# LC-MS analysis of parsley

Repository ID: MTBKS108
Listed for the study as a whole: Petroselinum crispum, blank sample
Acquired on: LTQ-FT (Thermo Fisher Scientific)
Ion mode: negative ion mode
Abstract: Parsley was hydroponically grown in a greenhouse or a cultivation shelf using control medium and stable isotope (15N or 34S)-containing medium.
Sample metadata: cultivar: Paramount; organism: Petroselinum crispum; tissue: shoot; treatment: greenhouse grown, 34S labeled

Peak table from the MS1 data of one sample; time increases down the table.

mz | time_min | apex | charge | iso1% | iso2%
669.2616 | 42.16 | 1.8e4 | 1 | 30 | -
833.3088 | 42.19 | 1.0e5 | 1 | 39 | -
785.2512 | 42.19 | 5.7e4 | 1 | 40 | -
655.1519 | 42.19 | 5.1e4 | 1 | 34 | -
491.1776 | 42.19 | 5.1e4 | 1 | 22 | -
489.2379 | 42.19 | 5.0e4 | 1 | 19 | -
431.1928 | 42.19 | 4.5e4 | 1 | 23 | -
981.2527 | 42.19 | 4.0e4 | 1 | 41 | -
863.3198 | 42.19 | 3.6e4 | 1 | 39 | -
715.2461 | 42.19 | 3.3e4 | 1 | 35 | -
589.2506 | 42.19 | 2.6e4 | 1 | 25 | -
385.1509 | 42.19 | 2.1e4 | - | - | -
567.2089 | 42.19 | 2.0e4 | 1 | 28 | -
1071.3583 | 42.19 | 2.0e4 | 1 | 60 | -
565.2507 | 42.23 | 6.0e4 | 1 | 24 | -
515.2715 | 42.23 | 2.9e4 | 1 | 22 | -
1127.3106 | 42.23 | 2.6e4 | 1 | 60 | 17
519.2451 | 42.23 | 2.4e4 | 1 | 28 | -
889.2627 | 42.23 | 2.4e4 | 1 | 46 | -
809.2883 | 42.23 | 2.2e4 | 1 | 47 | -
548.1252 | 42.23 | 2.1e4 | - | - | -
891.3511 | 42.23 | 1.9e4 | 1 | 61 | -
979.3667 | 42.27 | 1.0e5 | 1 | 37 | -
835.3254 | 42.27 | 4.1e4 | 1 | 44 | -
399.0937 | 42.27 | 2.9e4 | - | - | -
969.4191 | 42.27 | 2.7e4 | 1 | 43 | -
1035.3189 | 42.31 | 5.7e4 | 1 | 45 | 12
543.2089 | 42.31 | 2.0e4 | - | - | -
981.3826 | 42.34 | 9.0e4 | 1 | 46 | 13
593.2092 | 42.34 | 8.3e4 | - | - | -
641.3035 | 42.34 | 6.8e4 | 1 | 32 | -
549.2195 | 42.34 | 4.3e4 | 1 | 25 | -
971.4345 | 42.34 | 3.9e4 | 1 | 49 | -
433.2085 | 42.34 | 2.8e4 | 1 | 27 | -
584.1629 | 42.38 | 4.4e4 | 1 | 32 | -
579.1363 | 42.38 | 2.8e4 | 1 | 25 | -
585.3132 | 42.38 | 2.3e4 | - | - | -
364.1041 | 42.38 | 1.9e4 | - | - | -
879.3879 | 42.42 | 4.3e4 | 1 | 39 | -
881.4035 | 42.42 | 3.8e4 | 1 | 34 | -
381.1924 | 42.42 | 3.7e4 | 1 | 21 | -
861.4353 | 42.42 | 2.7e4 | 1 | 41 | -
797.3457 | 42.42 | 2.2e4 | 1 | 48 | -
697.1630 | 42.42 | 1.9e4 | 1 | 36 | -
493.1931 | 42.45 | 9.3e4 | 1 | 23 | -
469.1358 | 42.45 | 6.4e4 | 1 | 22 | -
423.1302 | 42.45 | 5.7e4 | 1 | 17 | -
373.1871 | 42.45 | 5.6e4 | - | - | -
535.1828 | 42.45 | 2.4e4 | - | - | -
749.3608 | 42.45 | 2.1e4 | - | - | -
651.2510 | 42.48 | 3.3e4 | 1 | 35 | -
1035.4501 | 42.48 | 2.4e4 | - | - | -
585.1833 | 42.48 | 1.9e4 | 1 | 23 | -
841.3148 | 42.48 | 1.8e4 | 1 | 41 | -
353.1822 | 42.48 | 1.7e4 | - | - | -
657.2767 | 42.52 | 7.7e4 | 1 | 30 | -
709.1632 | 42.52 | 4.8e4 | 1 | 36 | -
819.2936 | 42.52 | 4.7e4 | 1 | 36 | -
613.2147 | 42.52 | 3.2e4 | 1 | 30 | -
643.2253 | 42.52 | 2.2e4 | - | - | -
453.2350 | 42.52 | 1.8e4 | - | - | -
877.3723 | 42.56 | 6.3e4 | 1 | 37 | -
417.1774 | 42.56 | 5.1e4 | 1 | 19 | -
781.2209 | 42.56 | 5.0e4 | 1 | 34 | -
871.3256 | 42.56 | 4.8e4 | 1 | 56 | -
843.2581 | 42.56 | 3.6e4 | 1 | 55 | -
501.1625 | 42.56 | 3.4e4 | 1 | 33 | -
633.2416 | 42.56 | 3.0e4 | - | - | -
499.2405 | 42.56 | 2.5e4 | 1 | 24 | -
765.3200 | 42.56 | 2.2e4 | - | - | -
789.2978 | 42.56 | 2.1e4 | - | - | -
967.4051 | 42.56 | 2.0e4 | - | - | -
671.2565 | 42.56 | 1.9e4 | - | - | -
659.2205 | 42.59 | 8.7e4 | 1 | 29 | -
1035.2640 | 42.59 | 7.2e4 | 1 | 44 | 21
1015.3688 | 42.59 | 5.5e4 | 1 | 45 | -
893.3105 | 42.59 | 3.9e4 | 1 | 38 | -
650.0144 | 42.59 | 3.3e4 | - | - | -
419.1931 | 42.59 | 2.9e4 | - | - | -
477.1411 | 42.59 | 2.6e4 | - | - | -
613.8985 | 42.59 | 2.6e4 | - | - | -
1111.3913 | 42.59 | 2.0e4 | 1 | 85 | -
741.2626 | 42.63 | 1.0e5 | 1 | 37 | 35
827.2629 | 42.63 | 9.9e4 | 1 | 35 | 9
861.2842 | 42.63 | 6.3e4 | 1 | 48 | 16
1107.3225 | 42.63 | 3.4e4 | 1 | 62 | -
130.2415 | 42.63 | 3.4e4 | - | - | -
863.4308 | 42.63 | 3.3e4 | 1 | 63 | -
1023.2641 | 42.63 | 2.9e4 | 1 | 58 | -
645.2050 | 42.63 | 2.8e4 | 1 | 25 | -
1195.3754 | 42.63 | 2.6e4 | 1 | 63 | -
631.1886 | 42.63 | 2.5e4 | - | - | -
777.3201 | 42.63 | 1.8e4 | - | - | -
373.1875 | 42.67 | 8.4e4 | 1 | 16 | -
581.5946 | 42.67 | 4.6e4 | - | - | -
526.2061 | 42.67 | 4.5e4 | - | - | -
650.0195 | 42.67 | 4.1e4 | 1 | 19 | -
713.3041 | 42.67 | 3.9e4 | 1 | 39 | -
835.3623 | 42.67 | 3.8e4 | 1 | 41 | -
613.9072 | 42.67 | 3.5e4 | - | - | -
736.6839 | 42.67 | 3.3e4 | - | - | -
480.4501 | 42.67 | 3.2e4 | - | - | -
690.6412 | 42.67 | 2.7e4 | - | - | -
850.0151 | 42.67 | 2.2e4 | - | - | -
1021.3221 | 42.67 | 2.2e4 | 1 | 66 | -
1105.0080 | 42.67 | 2.1e4 | - | - | -
867.2218 | 42.67 | 1.9e4 | 1 | 56 | -
409.2735 | 42.67 | 1.9e4 | - | - | -
1031.2152 | 42.67 | 1.8e4 | - | - | -
761.2530 | 42.67 | 1.7e4 | - | - | -
589.1788 | 42.71 | 9.6e4 | 1 | 28 | -
845.3474 | 42.71 | 9.1e4 | 1 | 45 | -
651.1610 | 42.71 | 7.6e4 | 1 | 27 | -
923.3208 | 42.71 | 7.4e4 | 1 | 47 | 17
1069.3805 | 42.71 | 7.2e4 | 1 | 56 | 16
815.2631 | 42.71 | 5.9e4 | 1 | 42 | -
1051.2970 | 42.71 | 4.4e4 | 1 | 51 | -
959.3422 | 42.71 | 3.6e4 | 1 | 52 | 19
552.5157 | 42.71 | 2.9e4 | - | - | -
442.0147 | 42.71 | 2.3e4 | - | - | -
381.0494 | 42.71 | 1.8e4 | - | - | -
325.0855 | 42.75 | 4.9e4 | 1 | 20 | -
581.6045 | 42.75 | 4.4e4 | - | - | -
526.2184 | 42.75 | 4.2e4 | - | - | -
130.2415 | 42.75 | 4.1e4 | - | - | -
480.4577 | 42.75 | 3.0e4 | - | - | -
673.1765 | 42.75 | 2.7e4 | 1 | 49 | -
552.5249 | 42.75 | 2.7e4 | - | - | -
721.2937 | 42.75 | 2.4e4 | 1 | 42 | -
325.1002 | 42.75 | 2.3e4 | - | - | -
704.1059 | 42.75 | 2.2e4 | 1 | 46 | -
545.1890 | 42.75 | 2.0e4 | - | - | -
442.0241 | 42.75 | 1.9e4 | - | - | -
526.2275 | 42.75 | 1.8e4 | - | - | -
751.3048 | 42.75 | 1.8e4 | - | - | -
1113.4056 | 42.75 | 1.8e4 | 1 | 52 | -
651.1658 | 42.79 | 6.5e4 | 1 | 40 | -
325.0878 | 42.79 | 4.1e4 | - | - | -
650.0308 | 42.79 | 4.0e4 | - | - | -
613.9191 | 42.79 | 3.5e4 | - | - | -
480.4653 | 42.79 | 2.1e4 | - | - | -
857.2742 | 42.83 | 9.4e4 | 1 | 40 | 12
515.1418 | 42.83 | 7.6e4 | 1 | 20 | -
805.3156 | 42.83 | 3.7e4 | 1 | 41 | -
843.2941 | 42.83 | 3.5e4 | 1 | 49 | -
841.2073 | 42.83 | 2.6e4 | - | - | -
526.2128 | 42.83 | 2.6e4 | - | - | -
891.2582 | 42.83 | 2.4e4 | 1 | 53 | -
859.3636 | 42.83 | 2.0e4 | - | - | -
581.6202 | 42.83 | 1.9e4 | - | - | -
399.1304 | 42.83 | 1.9e4 | - | - | -
861.2112 | 42.86 | 6.1e4 | 1 | 40 | 12
531.1731 | 42.86 | 5.2e4 | 1 | 29 | -
779.3147 | 42.86 | 5.0e4 | 1 | 36 | -
783.3127 | 42.86 | 4.9e4 | 1 | 30 | -
757.2576 | 42.86 | 4.4e4 | 1 | 37 | -
833.3102 | 42.86 | 3.5e4 | 1 | 49 | -
427.1982 | 42.86 | 3.2e4 | - | - | -
949.3001 | 42.86 | 3.1e4 | 1 | 51 | -
565.1575 | 42.86 | 2.8e4 | 1 | 25 | -
429.2140 | 42.86 | 2.1e4 | - | - | -
883.2890 | 42.90 | 6.6e4 | 1 | 41 | -
457.2119 | 42.90 | 5.3e4 | - | - | -
871.2521 | 42.90 | 4.7e4 | 1 | 30 | -
919.3109 | 42.90 | 4.5e4 | 1 | 52 | -
965.2589 | 42.90 | 3.1e4 | 1 | 41 | -
471.1882 | 42.90 | 2.4e4 | - | - | -
735.2261 | 42.90 | 2.1e4 | - | - | -
719.2779 | 42.94 | 5.1e4 | 1 | 31 | -
861.4135 | 42.94 | 4.9e4 | 1 | 42 | -
557.1886 | 42.94 | 4.4e4 | 1 | 31 | -
619.2250 | 42.94 | 3.3e4 | - | - | -
767.2785 | 42.94 | 3.0e4 | 1 | 52 | 29
977.3698 | 42.94 | 2.7e4 | 1 | 47 | -
454.1726 | 42.94 | 2.6e4 | - | - | -
865.4088 | 42.94 | 2.0e4 | - | - | -
639.1579 | 42.94 | 1.9e4 | - | - | -
697.2356 | 42.97 | 7.7e4 | 1 | 31 | -
663.1938 | 42.97 | 6.7e4 | 1 | 32 | -
897.2312 | 42.97 | 4.8e4 | 1 | 46 | -
715.2465 | 42.97 | 3.4e4 | 1 | 27 | -
547.1679 | 42.97 | 2.9e4 | 1 | 28 | -
581.5802 | 42.97 | 2.3e4 | - | - | -
717.2619 | 42.97 | 2.2e4 | 1 | 32 | -
526.1939 | 42.97 | 2.2e4 | - | - | -
500.1783 | 42.97 | 1.9e4 | - | - | -
873.3776 | 42.97 | 1.8e4 | - | - | -
875.3924 | 43.01 | 4.1e4 | 1 | 48 | -
667.2252 | 43.01 | 3.8e4 | - | - | -
441.1772 | 43.01 | 3.7e4 | 1 | 25 | -
341.1244 | 43.01 | 3.6e4 | 1 | 25 | -
393.1771 | 43.01 | 2.5e4 | - | - | -
337.0933 | 43.04 | 8.1e4 | 1 | 16 | -
651.2678 | 43.04 | 5.1e4 | 1 | 31 | -
549.2200 | 43.04 | 4.6e4 | 1 | 25 | -
841.3505 | 43.04 | 3.7e4 | 1 | 37 | -
827.2042 | 43.04 | 3.0e4 | 1 | 41 | -
857.2003 | 43.04 | 2.9e4 | 1 | 32 | -
545.2250 | 43.04 | 2.1e4 | 1 | 26 | -
1049.4103 | 43.04 | 2.0e4 | 1 | 38 | -
